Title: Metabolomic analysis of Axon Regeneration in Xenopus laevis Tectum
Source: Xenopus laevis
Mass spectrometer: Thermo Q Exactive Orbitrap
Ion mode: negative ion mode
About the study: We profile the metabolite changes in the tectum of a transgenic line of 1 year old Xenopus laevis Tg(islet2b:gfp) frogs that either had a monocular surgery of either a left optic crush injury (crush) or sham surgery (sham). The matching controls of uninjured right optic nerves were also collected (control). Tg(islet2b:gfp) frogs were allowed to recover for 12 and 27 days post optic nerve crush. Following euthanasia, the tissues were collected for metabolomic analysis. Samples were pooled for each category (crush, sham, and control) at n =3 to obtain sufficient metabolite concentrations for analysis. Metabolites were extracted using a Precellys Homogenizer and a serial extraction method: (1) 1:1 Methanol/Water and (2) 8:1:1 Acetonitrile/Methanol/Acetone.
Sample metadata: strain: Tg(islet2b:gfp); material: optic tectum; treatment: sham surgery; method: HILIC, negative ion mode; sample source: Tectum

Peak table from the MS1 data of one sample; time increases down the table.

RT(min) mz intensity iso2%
0.06 160.9175 4.7e4 -
0.06 152.8857 4.1e4 -
0.06 151.8888 1.7e4 -
0.06 176.9126 9.0e3 -
0.06 161.9176 8.8e3 -
0.06 166.8837 7.3e3 -
0.06 228.9056 6.6e3 -
0.06 100.9247 3.6e3 -
0.08 117.9276 5.5e4 -
0.08 163.8966 5.1e4 -
0.08 137.0082 4.6e4 -
0.08 171.8598 3.8e4 -
0.08 116.9198 2.7e4 -
0.08 131.9146 2.5e4 -
0.08 181.8887 2.5e4 -
0.08 235.9261 2.3e4 -
0.08 181.8369 2.0e4 -
0.08 118.9231 1.9e4 -
0.08 114.9330 1.8e4 -
0.08 146.9209 1.8e4 -
0.08 318.0191 1.7e4 -
0.08 163.8461 1.7e4 -
0.08 190.9207 1.6e4 -
0.08 157.8621 1.6e4 -
0.08 145.9304 1.5e4 -
0.08 172.8419 1.3e4 -
0.08 174.0940 1.2e4 -
0.08 132.8992 1.2e4 -
0.08 118.9258 1.1e4 -
0.08 211.8305 1.1e4 -
0.08 154.8679 1.0e4 -
0.08 307.9904 9.7e3 -
0.08 118.8986 8.7e3 -
0.08 212.9105 8.6e3 -
0.08 117.9180 8.0e3 -
0.08 133.9226 7.8e3 -
0.08 100.9322 7.4e3 -
0.08 113.9251 7.3e3 -
0.08 232.9318 7.1e3 -
0.08 216.8536 6.6e3 -
0.08 187.9413 6.5e3 -
0.08 219.8552 5.6e3 -
0.08 137.8908 5.5e3 -
0.15 180.9723 4.9e4 -
0.15 102.9557 3.6e4 -
0.15 92.9268 1.6e4 -
0.15 105.0181 8.8e3 -
0.15 94.9239 8.0e3 -
0.15 87.7284 7.8e3 -
0.15 114.9330 7.7e3 -
0.15 248.8871 6.5e3 -
0.15 208.8369 6.4e3 -
0.19 82.9529 5.5e4 -
0.19 128.9586 5.5e4 -
0.19 138.8591 2.8e4 -
0.19 142.8957 2.2e4 -
0.19 196.9465 1.8e4 -
0.19 84.9499 1.8e4 -
0.19 163.8966 1.7e4 -
0.19 467.7158 1.2e4 -
0.19 104.9527 1.2e4 -
0.19 232.1091 9.1e3 -
0.19 325.1846 8.6e3 -
0.19 311.1691 8.4e3 -
0.19 98.9478 7.7e3 -
0.19 211.8305 6.8e3 -
0.19 118.0135 6.6e3 -
0.19 257.0530 6.2e3 -
0.19 339.2003 5.0e3 -
0.19 411.6533 4.7e3 -
0.19 172.9405 3.6e3 -
0.19 210.8836 3.1e3 -
0.20 231.0709 1.5e4 -
0.20 241.7579 6.5e3 -
0.20 249.0994 5.8e3 -
0.20 277.1308 5.6e3 -
0.20 115.0026 3.5e3 -
0.20 130.9915 2.5e3 -
0.22 68.9944 3.3e4 -
0.22 160.8385 6.1e3 -
0.22 227.8942 5.1e3 -
0.22 263.1152 5.1e3 -
0.22 452.9232 3.4e3 -
0.24 259.8164 5.3e4 -
0.24 173.9255 2.2e4 -
0.24 173.0844 2.2e4 -
0.24 117.9276 1.5e4 -
0.24 384.9358 8.5e3 -
0.24 174.8864 2.9e3 -
0.26 186.1031 4.5e4 -
0.26 437.6876 3.4e4 -
0.26 157.8716 2.9e4 -
0.26 134.8936 2.1e4 -
0.26 445.6757 1.7e4 -
0.26 253.8270 1.7e4 -
0.26 236.0959 1.5e4 -
0.26 182.8961 1.5e4 -
0.26 136.9088 1.4e4 -
0.26 258.8192 1.4e4 -
0.26 172.0910 1.3e4 -
0.26 267.8483 1.2e4 -
0.26 471.7100 1.2e4 -
0.26 245.9474 1.2e4 -
0.26 265.8512 1.1e4 -
0.26 179.9021 9.7e3 -
0.26 261.8133 9.6e3 -
0.26 163.8461 9.4e3 -
0.26 119.9459 8.7e3 -
0.26 219.8452 8.2e3 -
0.26 199.7995 8.1e3 -
0.26 215.1381 8.0e3 -
0.26 166.0038 7.1e3 -
0.26 384.1609 6.9e3 -
0.26 206.8398 6.4e3 -
0.26 118.9231 6.3e3 -
0.26 473.7069 6.3e3 -
0.26 87.7284 5.9e3 -
0.26 159.8593 5.1e3 -
0.26 118.9258 5.0e3 -
0.26 309.0666 4.4e3 -
0.26 993.4888 4.3e3 -
0.26 221.8522 4.3e3 -
0.26 440.6847 4.2e3 -
0.26 468.8968 4.0e3 -
0.26 275.8799 3.9e3 -
0.26 992.5704 3.8e3 -
0.26 447.6727 3.8e3 -
0.26 174.9553 3.7e3 -
0.26 167.0047 3.6e3 -
0.26 190.8424 3.2e3 -
0.26 197.7323 3.1e3 -
0.26 203.9364 3.0e3 -
0.26 635.7204 2.7e3 -
0.31 231.9316 3.4e4 -
0.31 189.8575 3.0e4 -
0.31 236.0869 2.9e4 -
0.31 203.7987 2.8e4 -
0.31 218.8169 2.8e4 -
0.31 138.0046 2.5e4 -
0.31 220.8140 2.3e4 -
0.31 158.8459 2.3e4 -
0.31 161.8416 1.8e4 -
0.31 172.0915 1.6e4 -
0.31 181.8368 1.6e4 -
0.31 161.8491 1.5e4 -
0.31 222.0801 1.5e4 -
0.31 203.8440 1.4e4 -
0.31 159.8686 1.4e4 -
0.31 217.8653 1.2e4 -
0.31 112.9821 1.0e4 -
0.31 84.9499 9.9e3 -
0.31 159.8444 9.3e3 -
0.31 222.8111 8.4e3 -
0.31 413.6504 8.3e3 -
0.31 172.0821 8.3e3 -
0.31 506.7080 8.1e3 -
0.31 243.7553 8.0e3 -
0.31 415.6472 6.9e3 -
0.31 252.1088 6.5e3 -
0.31 117.0182 6.0e3 -
0.31 171.8703 5.9e3 -
0.31 411.6533 5.7e3 -
0.31 87.7302 5.6e3 -
0.31 174.0878 4.8e3 -
0.31 213.8795 4.7e3 -
0.31 221.8423 4.2e3 -
0.31 251.1151 3.9e3 -
0.31 395.1760 3.9e3 -
0.31 110.9327 3.7e3 -
0.31 165.8432 3.4e3 -
0.31 145.9408 3.2e3 -
0.31 172.1105 2.9e3 -
0.31 112.9968 2.6e3 -
0.31 287.1517 2.6e3 -
0.31 234.7614 2.3e3 -
0.31 247.8902 2.0e3 -
0.33 107.9927 3.2e4 -
0.33 82.9529 2.7e4 -
0.33 102.9556 9.6e3 -
0.34 138.8592 5.4e4 -
0.34 352.0729 3.6e4 -
0.34 391.1894 3.3e4 -
0.34 328.1281 2.5e4 -
0.34 148.9517 1.2e4 -
0.34 314.1125 1.2e4 -
0.34 262.9762 1.1e4 -
0.34 182.9880 7.5e3 -
0.34 387.0784 6.1e3 -
0.34 224.0773 4.4e3 -
0.34 131.0353 4.2e3 -
0.34 132.8631 3.7e3 -
0.34 409.1918 3.4e3 -
0.34 433.2360 2.9e3 -
0.34 237.0993 2.1e3 -
0.36 137.0082 5.4e4 -
0.36 248.9606 5.0e4 -
0.36 186.1031 4.6e4 -
0.36 68.9944 4.5e4 -
0.36 443.6787 4.5e4 -
0.36 200.1189 4.3e4 -
